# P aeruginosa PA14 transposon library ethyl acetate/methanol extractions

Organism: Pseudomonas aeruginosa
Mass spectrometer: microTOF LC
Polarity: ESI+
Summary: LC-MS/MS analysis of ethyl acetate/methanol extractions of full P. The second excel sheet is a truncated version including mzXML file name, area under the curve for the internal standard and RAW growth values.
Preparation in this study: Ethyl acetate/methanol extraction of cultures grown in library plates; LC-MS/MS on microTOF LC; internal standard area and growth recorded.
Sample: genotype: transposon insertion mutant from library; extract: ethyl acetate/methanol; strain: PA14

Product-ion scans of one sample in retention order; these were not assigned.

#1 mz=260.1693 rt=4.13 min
146.061 <8%>
147.069 <12%>
159.069 <2%>
174.057 <1%>
175.064 <62%>
176.067 <6%>
188.072 <9%>
189.076 <3%>
260.168 <100%>

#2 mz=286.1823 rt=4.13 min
144.049 <7%>
146.062 <7%>
158.062 <18%>
159.068 <64%>
160.073 <9%>
162.054 <15%>
172.076 <40%>
174.055 <12%>
175.061 <11%>
176.068 <12%>
183.069 <15%>
184.077 <51%>
185.084 <10%>
186.082 <13%>
188.070 <7%>
198.089 <49%>
199.099 <11%>
200.071 <12%>
212.112 <6%>
226.125 <8%>
284.205 <7%>
286.181 <100%>

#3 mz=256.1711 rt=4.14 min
93.055 <6%>
130.061 <7%>
146.061 <20%>
147.071 <28%>
158.060 <9%>
159.067 <46%>
168.088 <13%>
169.079 <8%>
172.080 <24%>
174.057 <9%>
175.064 <100%>
175.150 <6%>
176.070 <7%>
183.068 <15%>
184.076 <33%>
185.082 <26%>
186.055 <72%>
187.054 <7%>
188.070 <42%>
202.089 <14%>
203.093 <7%>
256.170 <72%>

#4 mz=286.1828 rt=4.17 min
146.060 <5%>
156.078 <5%>
158.060 <20%>
159.068 <51%>
160.076 <7%>
162.055 <16%>
172.076 <16%>
175.060 <12%>
176.073 <5%>
183.067 <15%>
184.075 <38%>
185.081 <16%>
186.089 <21%>
188.072 <5%>
198.091 <57%>
199.094 <10%>
200.076 <11%>
212.108 <10%>
226.122 <5%>
240.142 <7%>
268.168 <6%>
286.181 <100%>

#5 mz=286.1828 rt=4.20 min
132.043 <7%>
146.059 <5%>
158.060 <13%>
159.067 <52%>
160.073 <9%>
162.055 <20%>
172.077 <26%>
173.084 <7%>
174.055 <6%>
175.064 <9%>
183.069 <15%>
184.075 <39%>
185.082 <11%>
186.079 <9%>
188.071 <5%>
198.091 <47%>
199.098 <10%>
212.103 <10%>
226.126 <6%>
240.140 <9%>
268.168 <5%>
286.181 <100%>

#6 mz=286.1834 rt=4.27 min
130.067 <4%>
146.059 <8%>
156.080 <7%>
158.061 <14%>
159.069 <54%>
160.073 <10%>
162.057 <19%>
172.076 <24%>
173.081 <5%>
174.055 <6%>
175.065 <17%>
176.070 <8%>
183.067 <18%>
184.076 <59%>
185.082 <16%>
186.084 <11%>
188.071 <6%>
198.092 <66%>
199.095 <10%>
212.110 <9%>
240.136 <8%>
286.181 <100%>

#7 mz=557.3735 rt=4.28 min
119.045 <6%>
160.077 <8%>
171.149 <6%>
184.076 <5%>
185.081 <5%>
198.092 <10%>
245.128 <7%>
259.145 <6%>
260.172 <5%>
270.185 <50%>
271.187 <9%>
272.200 <54%>
273.193 <10%>
275.114 <5%>
286.178 <100%>
287.185 <17%>
288.191 <20%>
289.187 <5%>
299.207 <7%>
300.200 <8%>
473.199 <7%>
480.478 <5%>

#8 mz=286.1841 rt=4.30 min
146.059 <7%>
156.080 <6%>
158.060 <16%>
159.068 <39%>
160.074 <9%>
162.055 <14%>
171.068 <4%>
172.076 <21%>
174.054 <5%>
175.063 <6%>
176.067 <5%>
183.069 <18%>
184.076 <63%>
185.083 <15%>
188.071 <5%>
198.092 <76%>
199.098 <13%>
212.107 <9%>
226.123 <10%>
240.139 <8%>
268.169 <3%>
286.182 <100%>

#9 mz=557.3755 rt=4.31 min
162.054 <4%>
172.076 <4%>
174.055 <4%>
181.019 <4%>
184.076 <4%>
185.083 <7%>
206.056 <4%>
224.103 <5%>
252.093 <4%>
270.186 <97%>
271.190 <25%>
272.203 <60%>
273.207 <24%>
274.180 <4%>
286.181 <100%>
287.185 <38%>
288.193 <32%>
289.206 <7%>
300.188 <7%>
336.768 <6%>
357.055 <5%>
488.488 <4%>

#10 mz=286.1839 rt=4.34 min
130.067 <4%>
146.060 <6%>
158.060 <22%>
159.068 <59%>
160.073 <8%>
162.055 <18%>
171.067 <4%>
172.075 <26%>
174.056 <6%>
175.063 <11%>
176.070 <8%>
183.068 <19%>
184.076 <56%>
185.082 <20%>
186.084 <15%>
188.073 <4%>
198.092 <63%>
199.097 <9%>
212.107 <10%>
226.122 <6%>
240.136 <8%>
286.181 <100%>

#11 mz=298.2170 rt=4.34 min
120.055 <5%>
158.062 <10%>
158.934 <5%>
159.070 <37%>
160.069 <9%>
162.051 <8%>
167.013 <5%>
172.073 <29%>
173.081 <10%>
174.063 <5%>
184.077 <19%>
198.103 <5%>
199.097 <4%>
200.107 <4%>
210.094 <5%>
212.120 <5%>
222.950 <5%>
224.113 <6%>
228.148 <7%>
251.981 <7%>
296.201 <8%>
298.218 <100%>

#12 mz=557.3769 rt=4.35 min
69.066 <5%>
159.070 <21%>
160.069 <4%>
163.050 <6%>
184.777 <7%>
198.092 <5%>
244.031 <4%>
270.186 <100%>
271.192 <13%>
272.201 <55%>
273.206 <7%>
284.187 <5%>
286.179 <92%>
287.185 <10%>
288.192 <41%>
289.201 <12%>
300.202 <8%>
301.228 <5%>
318.369 <6%>
357.995 <5%>
360.194 <5%>
403.779 <4%>

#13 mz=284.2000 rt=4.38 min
146.061 <7%>
156.078 <13%>
158.060 <23%>
159.068 <54%>
160.072 <9%>
162.056 <19%>
171.070 <6%>
172.076 <32%>
174.056 <15%>
175.068 <7%>
176.069 <13%>
183.067 <20%>
184.076 <73%>
185.081 <21%>
186.059 <19%>
188.074 <8%>
198.092 <100%>
199.095 <10%>
212.107 <16%>
226.124 <14%>
240.141 <13%>
284.198 <24%>

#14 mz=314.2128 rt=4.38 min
158.057 <18%>
159.070 <63%>
160.069 <17%>
162.051 <26%>
166.010 <12%>
172.079 <23%>
173.081 <12%>
174.059 <17%>
176.071 <25%>
181.088 <11%>
184.073 <24%>
188.067 <16%>
198.086 <17%>
199.098 <13%>
200.099 <10%>
202.086 <26%>
213.122 <11%>
214.084 <10%>
215.916 <12%>
226.117 <11%>
296.194 <11%>
314.217 <100%>

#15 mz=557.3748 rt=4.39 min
159.062 <5%>
172.076 <5%>
185.081 <5%>
188.076 <5%>
269.257 <5%>
270.187 <100%>
271.193 <17%>
272.202 <89%>
273.205 <24%>
274.185 <10%>
284.195 <5%>
286.181 <47%>
287.192 <8%>
288.199 <67%>
289.196 <24%>
290.202 <5%>
352.865 <5%>
369.055 <8%>
383.047 <5%>
432.953 <4%>
469.918 <5%>
475.031 <6%>

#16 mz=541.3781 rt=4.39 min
159.070 <4%>
185.089 <3%>
198.092 <2%>
205.097 <2%>
221.098 <2%>
269.257 <4%>
270.186 <100%>
271.189 <21%>
272.201 <88%>
273.203 <12%>
286.173 <3%>
287.191 <2%>
293.305 <3%>
374.080 <3%>
395.484 <3%>
424.480 <3%>

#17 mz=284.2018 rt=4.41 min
146.061 <11%>
158.059 <21%>
159.069 <100%>
160.072 <13%>
162.054 <19%>
171.070 <6%>
172.076 <39%>
173.084 <12%>
174.054 <11%>
175.061 <17%>
176.071 <14%>
183.067 <30%>
184.076 <57%>
185.084 <11%>
186.061 <26%>
188.075 <9%>
198.091 <67%>
199.093 <13%>
212.106 <11%>
226.127 <8%>
240.140 <10%>
284.201 <83%>

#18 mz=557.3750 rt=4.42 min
73.031 <3%>
120.077 <3%>
159.070 <2%>
160.069 <3%>
172.076 <3%>
173.084 <3%>
184.076 <3%>
270.096 <3%>
270.185 <100%>
271.188 <25%>
272.201 <72%>
273.201 <16%>
284.206 <9%>
286.184 <19%>
287.198 <5%>
288.195 <74%>
289.199 <17%>
304.256 <3%>
397.044 <2%>
459.011 <3%>

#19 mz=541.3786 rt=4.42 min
270.186 <100%>
271.187 <20%>
272.201 <59%>
273.205 <12%>

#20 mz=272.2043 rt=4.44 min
159.069 <40%>
160.073 <4%>
168.081 <2%>
172.077 <22%>
173.082 <4%>
184.077 <21%>
185.083 <9%>
186.090 <4%>
198.092 <2%>
270.187 <25%>
272.204 <100%>

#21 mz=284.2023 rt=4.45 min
132.051 <7%>
146.059 <10%>
156.074 <9%>
158.059 <19%>
159.068 <95%>
160.074 <18%>
162.057 <24%>
172.075 <38%>
174.057 <12%>
175.060 <19%>
176.070 <7%>
183.066 <16%>
184.074 <51%>
185.085 <14%>
186.066 <9%>
187.065 <7%>
188.073 <6%>
198.091 <100%>
212.106 <15%>
226.121 <9%>
268.166 <7%>
284.201 <45%>

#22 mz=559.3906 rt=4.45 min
162.051 <3%>
172.075 <3%>
270.184 <35%>
271.189 <9%>
272.200 <85%>
273.206 <18%>
286.179 <5%>
287.182 <2%>
288.195 <100%>
289.198 <14%>

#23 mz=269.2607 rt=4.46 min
130.063 <3%>
158.058 <4%>
159.068 <68%>
160.074 <4%>
168.081 <10%>
170.060 <2%>
172.076 <37%>
173.083 <7%>
184.076 <100%>
185.083 <42%>
186.091 <13%>
187.096 <2%>
198.092 <8%>
199.098 <3%>

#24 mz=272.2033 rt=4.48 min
130.069 <1%>
145.052 <1%>
158.061 <1%>
159.069 <28%>
160.074 <3%>
168.083 <2%>
172.077 <15%>
173.081 <3%>
175.063 <2%>
184.076 <20%>
185.083 <13%>
186.089 <4%>
187.091 <1%>
198.089 <2%>
270.186 <36%>
272.202 <100%>

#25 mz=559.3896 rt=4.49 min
140.082 <4%>
160.069 <3%>
173.072 <2%>
188.067 <2%>
245.108 <2%>
270.184 <49%>
271.191 <10%>
272.201 <67%>
273.204 <11%>
274.189 <4%>
275.154 <3%>
286.180 <12%>
288.194 <100%>
289.201 <14%>
298.223 <3%>
310.177 <2%>
312.009 <3%>
329.057 <2%>
335.144 <2%>
453.117 <2%>
507.478 <2%>

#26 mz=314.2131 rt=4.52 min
158.061 <15%>
159.069 <86%>
160.074 <20%>
162.054 <20%>
171.074 <6%>
172.079 <32%>
173.083 <8%>
175.063 <28%>
184.074 <34%>
185.078 <12%>
186.090 <13%>
188.070 <8%>
198.093 <14%>
202.086 <11%>
210.093 <7%>
212.105 <7%>
216.101 <13%>
224.106 <13%>
226.118 <10%>
241.123 <6%>
294.178 <7%>
314.211 <100%>

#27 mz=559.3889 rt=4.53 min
101.066 <6%>
157.051 <5%>
173.081 <6%>
185.085 <6%>
260.183 <7%>
270.083 <7%>
270.188 <100%>
271.187 <13%>
272.201 <88%>
273.199 <32%>
274.166 <6%>
276.162 <5%>
286.176 <8%>
287.186 <6%>
288.196 <82%>
289.202 <23%>
290.191 <7%>
298.219 <8%>
332.175 <5%>
357.104 <5%>
360.206 <8%>
379.139 <6%>

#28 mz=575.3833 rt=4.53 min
131.826 <5%>
158.099 <5%>
159.070 <8%>
205.079 <4%>
214.103 <4%>
222.057 <4%>
241.836 <5%>
266.170 <4%>
276.098 <4%>
284.206 <4%>
286.183 <11%>
287.177 <7%>
288.195 <100%>
289.205 <25%>
300.222 <5%>
315.215 <10%>
323.049 <5%>
333.978 <4%>
362.254 <4%>
407.927 <5%>
410.170 <5%>
516.000 <4%>

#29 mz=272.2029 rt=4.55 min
130.068 <1%>
146.058 <1%>
158.063 <1%>
159.069 <35%>
160.073 <4%>
168.082 <3%>
172.076 <27%>
173.083 <5%>
175.064 <2%>
184.075 <27%>
185.083 <13%>
186.088 <6%>
187.094 <1%>
188.068 <1%>
198.089 <3%>
270.187 <36%>
272.203 <100%>

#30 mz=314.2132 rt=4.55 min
146.057 <5%>
158.060 <22%>
159.068 <42%>
160.074 <8%>
162.055 <9%>
172.077 <42%>
174.057 <7%>
175.063 <13%>
176.071 <8%>
183.071 <5%>
184.075 <29%>
185.082 <8%>
186.092 <11%>
188.073 <6%>
196.077 <5%>
197.081 <5%>
198.087 <10%>
200.107 <7%>
202.081 <8%>
210.086 <6%>
296.200 <9%>
314.211 <100%>

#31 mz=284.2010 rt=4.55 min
146.061 <47%>
147.067 <11%>
148.077 <14%>
158.057 <12%>
159.068 <50%>
160.076 <18%>
161.081 <13%>
172.078 <31%>
173.081 <19%>
174.056 <24%>
175.063 <100%>
176.066 <20%>
184.077 <85%>
185.080 <24%>
186.058 <85%>
188.077 <29%>
198.091 <80%>
199.091 <15%>
202.087 <14%>
226.125 <14%>
240.141 <16%>
284.198 <43%>

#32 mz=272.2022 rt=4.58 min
147.069 <1%>
158.064 <2%>
159.068 <22%>
160.073 <3%>
168.082 <2%>
169.089 <1%>
172.076 <17%>
173.082 <5%>
174.085 <1%>
175.063 <5%>
184.076 <26%>
185.083 <14%>
186.084 <4%>
187.093 <1%>
188.074 <1%>
198.095 <1%>
199.094 <1%>
270.187 <30%>
272.202 <100%>

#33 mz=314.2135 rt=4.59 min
158.060 <20%>
159.067 <37%>
160.075 <19%>
162.057 <18%>
172.075 <40%>
173.079 <7%>
174.055 <9%>
175.062 <11%>
176.069 <7%>
183.070 <10%>
184.075 <23%>
185.079 <6%>
186.093 <8%>
188.070 <19%>
198.092 <19%>
202.088 <7%>
210.088 <7%>
212.104 <9%>
216.100 <8%>
296.205 <12%>
312.200 <11%>
314.212 <100%>

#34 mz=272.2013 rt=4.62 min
104.048 <1%>
130.067 <1%>
144.079 <1%>
145.065 <1%>
147.072 <1%>
156.089 <1%>
159.069 <32%>
160.074 <4%>
162.051 <1%>
168.083 <2%>
172.077 <16%>
173.081 <6%>
175.063 <3%>
183.068 <1%>
184.076 <20%>
185.082 <15%>
186.087 <5%>
187.088 <1%>
188.067 <2%>
198.093 <2%>
270.186 <31%>
272.201 <100%>

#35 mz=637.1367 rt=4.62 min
86.096 <11%>
175.069 <19%>
260.167 <62%>
261.179 <32%>
274.998 <13%>
276.934 <16%>
278.965 <14%>
289.008 <12%>
290.017 <18%>
292.936 <12%>
294.936 <39%>
307.016 <22%>
308.026 <14%>
333.001 <12%>
333.986 <31%>
437.195 <15%>
459.118 <19%>
534.082 <14%>
535.098 <13%>
536.087 <100%>
537.087 <13%>
560.171 <14%>

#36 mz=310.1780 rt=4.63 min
154.052 <5%>
156.078 <7%>
158.059 <14%>
159.068 <37%>
162.060 <7%>
172.071 <15%>
174.089 <4%>
175.067 <13%>
180.085 <5%>
183.065 <11%>
184.074 <100%>
185.084 <47%>
186.093 <6%>
188.070 <6%>
196.078 <20%>
198.092 <16%>
210.094 <11%>
212.102 <7%>
214.086 <5%>
224.110 <10%>
238.116 <6%>
284.174 <5%>

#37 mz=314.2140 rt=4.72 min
145.053 <4%>
158.061 <18%>
159.069 <46%>
160.074 <14%>
162.055 <12%>
172.077 <36%>
173.081 <9%>
174.057 <13%>
175.063 <13%>
176.068 <11%>
183.068 <10%>
184.076 <25%>
186.086 <9%>
188.071 <8%>
196.078 <6%>
198.093 <13%>
202.083 <5%>
210.090 <5%>
212.105 <9%>
216.104 <9%>
296.199 <7%>
314.212 <100%>

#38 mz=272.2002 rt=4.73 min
120.044 <3%>
144.040 <2%>
154.062 <2%>
159.068 <39%>
160.075 <5%>
168.085 <4%>
170.058 <3%>
172.079 <15%>
175.060 <15%>
176.073 <6%>
183.100 <3%>
184.075 <24%>
185.084 <14%>
186.066 <4%>
188.076 <3%>
198.096 <3%>
198.882 <3%>
199.092 <6%>
212.102 <3%>
244.181 <3%>
270.187 <40%>
272.198 <100%>

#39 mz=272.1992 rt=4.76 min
109.102 <3%>
146.056 <9%>
147.063 <7%>
159.068 <38%>
160.072 <5%>
168.078 <3%>
169.088 <3%>
172.076 <20%>
173.077 <9%>
175.059 <12%>
176.071 <7%>
184.076 <59%>
185.082 <20%>
186.060 <15%>
188.076 <2%>
198.092 <12%>
201.082 <3%>
203.085 <3%>
213.069 <4%>
270.186 <38%>
272.198 <100%>

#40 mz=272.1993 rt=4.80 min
145.055 <5%>
146.058 <6%>
147.070 <4%>
148.053 <4%>
159.069 <35%>
160.069 <4%>
162.059 <5%>
168.079 <7%>
172.077 <40%>
173.084 <5%>
174.055 <5%>
175.064 <42%>
184.071 <33%>
185.078 <19%>
186.058 <15%>
188.063 <5%>
200.079 <5%>
207.046 <4%>
247.178 <5%>
256.167 <4%>
270.183 <44%>
272.200 <100%>

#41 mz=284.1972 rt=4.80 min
132.044 <2%>
146.061 <9%>
147.066 <5%>
159.069 <2%>
174.055 <6%>
175.062 <34%>
176.071 <3%>
184.074 <3%>
186.055 <100%>
187.055 <3%>
188.071 <18%>
189.076 <2%>
198.092 <2%>
200.073 <8%>
201.079 <10%>
202.085 <9%>
214.087 <5%>
230.194 <2%>
284.196 <11%>

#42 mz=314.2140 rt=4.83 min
146.061 <3%>
158.062 <4%>
159.068 <22%>
160.076 <6%>
162.054 <10%>
172.076 <20%>
173.081 <5%>
174.055 <8%>
175.062 <12%>
176.068 <4%>
183.071 <4%>
184.075 <16%>
185.086 <3%>
186.083 <6%>
188.069 <11%>
198.091 <13%>
199.097 <6%>
212.106 <4%>
240.138 <3%>
296.197 <7%>
312.225 <4%>
314.211 <100%>

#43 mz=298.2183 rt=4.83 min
78.986 <1%>
145.052 <3%>
158.057 <5%>
159.068 <24%>
160.072 <4%>
168.076 <2%>
172.078 <27%>
173.076 <5%>
174.061 <4%>
175.062 <2%>
183.066 <1%>
184.074 <18%>
185.085 <8%>
186.090 <7%>
196.068 <2%>
198.095 <6%>
210.094 <6%>
211.101 <3%>
217.079 <1%>
254.192 <1%>
296.201 <12%>
298.217 <100%>

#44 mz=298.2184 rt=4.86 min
120.049 <2%>
146.059 <2%>
158.056 <4%>
159.067 <42%>
160.071 <11%>
168.080 <3%>
172.075 <37%>
173.080 <7%>
175.060 <2%>
184.076 <26%>
185.080 <19%>
186.088 <9%>
188.067 <2%>
196.078 <4%>
198.094 <2%>
210.095 <3%>
211.101 <4%>
212.104 <4%>
214.129 <2%>
225.106 <2%>
296.200 <12%>
298.217 <100%>

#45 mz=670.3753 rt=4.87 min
140.989 <16%>
143.070 <18%>
149.063 <17%>
153.054 <31%>
153.126 <36%>
169.046 <17%>
171.067 <25%>
171.138 <28%>
189.012 <32%>
211.128 <76%>
239.088 <16%>
271.121 <17%>
315.106 <63%>
333.120 <17%>
357.200 <25%>
381.263 <100%>
409.183 <25%>
503.242 <67%>
527.313 <69%>
537.218 <18%>
561.279 <25%>
562.314 <24%>

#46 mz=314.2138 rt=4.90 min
146.060 <10%>
147.066 <5%>
158.061 <8%>
159.069 <37%>
160.077 <10%>
162.057 <6%>
172.076 <16%>
173.082 <7%>
174.058 <5%>
175.062 <22%>
176.072 <7%>
183.067 <4%>
184.075 <12%>
185.082 <4%>
186.089 <9%>
188.070 <16%>
189.075 <4%>
198.094 <14%>
199.095 <4%>
200.103 <4%>
312.227 <17%>
314.214 <100%>

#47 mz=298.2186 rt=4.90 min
120.049 <2%>
146.061 <4%>
147.070 <2%>
159.068 <34%>
160.078 <3%>
161.073 <3%>
167.067 <1%>
168.079 <8%>
170.058 <1%>
171.066 <2%>
172.077 <21%>
173.087 <2%>
175.062 <2%>
184.076 <28%>
185.084 <12%>
186.088 <8%>
198.091 <4%>
200.106 <2%>
212.112 <1%>
242.163 <2%>
296.199 <4%>
298.218 <100%>

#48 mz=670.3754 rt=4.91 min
85.029 <24%>
129.055 <22%>
147.070 <20%>
153.043 <16%>
153.130 <39%>
171.132 <29%>
189.003 <16%>
209.110 <14%>
211.128 <22%>
245.034 <21%>
263.041 <23%>
315.106 <68%>
357.186 <15%>
381.259 <100%>
391.175 <18%>
410.178 <19%>
503.240 <26%>
527.322 <60%>
537.216 <23%>
538.214 <16%>
555.231 <17%>
561.294 <16%>

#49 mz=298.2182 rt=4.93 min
130.061 <1%>
132.083 <1%>
144.048 <2%>
146.072 <2%>
156.075 <1%>
159.068 <28%>
160.078 <3%>
161.070 <2%>
168.078 <6%>
172.076 <27%>
173.084 <4%>
174.055 <2%>
175.060 <4%>
177.045 <2%>
184.075 <28%>
185.083 <17%>
186.092 <5%>
198.089 <3%>
199.100 <1%>
210.093 <1%>
296.208 <3%>
298.216 <100%>

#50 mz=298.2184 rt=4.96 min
130.068 <1%>
146.060 <1%>
158.067 <1%>
159.068 <33%>
160.069 <2%>
167.071 <2%>
168.082 <4%>
172.075 <33%>
173.081 <7%>
175.057 <2%>
183.068 <1%>
184.075 <39%>
185.081 <22%>
186.092 <6%>
187.094 <2%>
198.092 <7%>
210.083 <1%>
212.116 <2%>
214.121 <2%>
242.154 <1%>
296.203 <4%>
298.216 <100%>

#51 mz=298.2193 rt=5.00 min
145.048 <1%>
158.060 <1%>
159.068 <34%>
160.071 <3%>
168.083 <3%>
170.063 <1%>
172.077 <18%>
173.083 <3%>
184.077 <36%>
185.083 <20%>
186.090 <7%>
187.095 <1%>
198.091 <5%>
200.106 <1%>
214.123 <2%>
242.152 <1%>
298.217 <100%>

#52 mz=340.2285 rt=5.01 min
146.059 <20%>
159.067 <24%>
160.075 <15%>
162.057 <9%>
172.078 <18%>
173.072 <10%>
175.116 <16%>
176.070 <13%>
183.068 <9%>
184.073 <20%>
186.054 <13%>
196.073 <14%>
198.091 <23%>
199.089 <12%>
200.099 <14%>
202.090 <7%>
210.092 <10%>
212.105 <12%>
214.093 <15%>
226.121 <13%>
255.158 <8%>
340.228 <100%>

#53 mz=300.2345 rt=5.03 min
130.061 <1%>
159.069 <24%>
160.073 <3%>
168.081 <3%>
172.075 <19%>
173.082 <4%>
175.067 <1%>
184.077 <16%>
185.085 <7%>
186.092 <5%>
187.086 <1%>
188.072 <1%>
198.091 <3%>
200.108 <1%>
214.125 <1%>
298.219 <39%>
300.235 <100%>

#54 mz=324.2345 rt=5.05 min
70.997 <11%>
84.958 <14%>
101.028 <12%>
128.055 <13%>
146.026 <39%>
159.066 <53%>
160.067 <40%>
170.058 <12%>
172.073 <60%>
174.080 <13%>
184.070 <44%>
190.033 <12%>
197.079 <12%>
198.093 <15%>
199.096 <13%>
200.115 <17%>
212.109 <20%>
214.121 <33%>
237.111 <12%>
238.113 <11%>
320.168 <11%>
324.236 <100%>

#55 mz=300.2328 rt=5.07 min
130.068 <1%>
159.069 <35%>
160.072 <3%>
168.079 <1%>
172.076 <16%>
173.078 <3%>
175.063 <2%>
184.075 <22%>
185.083 <8%>
186.083 <5%>
188.067 <2%>
190.074 <1%>
198.087 <3%>
199.062 <1%>
200.081 <2%>
214.087 <2%>
228.100 <1%>
298.216 <51%>
300.232 <100%>

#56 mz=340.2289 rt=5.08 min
109.101 <11%>
130.064 <12%>
143.078 <11%>
146.059 <10%>
153.130 <24%>
159.067 <69%>
162.059 <18%>
170.100 <9%>
171.057 <13%>
172.081 <15%>
173.089 <9%>
174.055 <25%>
175.061 <15%>
176.068 <22%>
184.076 <21%>
186.056 <12%>
198.091 <29%>
211.110 <12%>
224.103 <11%>
225.144 <10%>
324.223 <12%>
340.230 <100%>

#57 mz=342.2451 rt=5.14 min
103.056 <2%>
158.059 <3%>
159.067 <16%>
160.073 <3%>
162.054 <6%>
172.073 <14%>
173.079 <5%>
175.064 <8%>
176.069 <3%>
184.076 <5%>
188.077 <3%>
196.079 <3%>
198.090 <6%>
200.102 <5%>
210.093 <3%>
214.121 <4%>
244.132 <4%>
268.170 <3%>
324.233 <8%>
325.233 <3%>
340.222 <4%>
342.243 <100%>

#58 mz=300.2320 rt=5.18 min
105.072 <2%>
130.069 <2%>
146.055 <2%>
159.068 <14%>
160.073 <5%>
168.086 <8%>
169.079 <2%>
172.076 <15%>
173.080 <12%>
174.047 <2%>
175.060 <7%>
184.073 <20%>
185.081 <21%>
186.075 <6%>
198.091 <6%>
209.068 <2%>
214.136 <4%>
223.141 <2%>
244.131 <3%>
270.125 <2%>
298.216 <47%>
300.230 <100%>

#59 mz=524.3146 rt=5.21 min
88.052 <11%>
97.066 <11%>
135.119 <14%>
153.126 <29%>
169.046 <17%>
171.139 <27%>
185.011 <12%>
193.118 <11%>
201.009 <9%>
211.129 <92%>
221.032 <11%>
221.117 <10%>
263.118 <24%>
273.182 <14%>
330.829 <10%>
357.186 <73%>
373.153 <9%>
381.262 <100%>
382.269 <13%>
398.237 <9%>
409.171 <14%>
415.236 <11%>

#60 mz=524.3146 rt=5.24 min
71.051 <8%>
85.032 <10%>
135.116 <15%>
153.130 <22%>
169.049 <9%>
171.137 <32%>
185.085 <8%>
211.130 <32%>
221.110 <10%>
227.096 <7%>
245.110 <22%>
263.039 <15%>
263.111 <9%>
272.941 <7%>
305.133 <18%>
349.147 <9%>
357.191 <40%>
381.262 <100%>
382.264 <11%>
409.172 <10%>
415.239 <12%>
433.248 <11%>

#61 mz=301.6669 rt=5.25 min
119.045 <18%>
132.046 <24%>
146.067 <15%>
159.071 <100%>
160.061 <17%>
163.002 <16%>
172.073 <71%>
174.055 <23%>
175.063 <56%>
176.071 <15%>
185.081 <21%>
186.082 <25%>
189.082 <15%>
202.091 <19%>
212.112 <24%>
216.104 <16%>
228.148 <16%>
244.171 <21%>
245.104 <15%>
258.141 <19%>
286.187 <15%>
299.220 <16%>

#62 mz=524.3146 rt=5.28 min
71.053 <13%>
135.118 <28%>
153.129 <44%>
169.051 <10%>
171.144 <30%>
187.055 <10%>
193.118 <10%>
203.019 <15%>
211.130 <72%>
221.099 <14%>
227.093 <14%>
245.044 <12%>
245.103 <15%>
263.042 <13%>
287.119 <28%>
305.131 <19%>
317.128 <13%>
323.133 <13%>
331.141 <13%>
357.188 <63%>
381.262 <100%>
415.242 <10%>

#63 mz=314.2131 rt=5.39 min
74.977 <8%>
87.044 <6%>
129.017 <5%>
146.059 <8%>
157.019 <6%>
158.059 <10%>
172.076 <6%>
175.064 <18%>
182.093 <7%>
184.076 <9%>
186.058 <14%>
188.071 <34%>
190.083 <5%>
198.092 <5%>
203.018 <7%>
203.095 <6%>
221.077 <5%>
227.101 <14%>
245.109 <38%>
263.118 <9%>
312.236 <5%>
314.213 <100%>
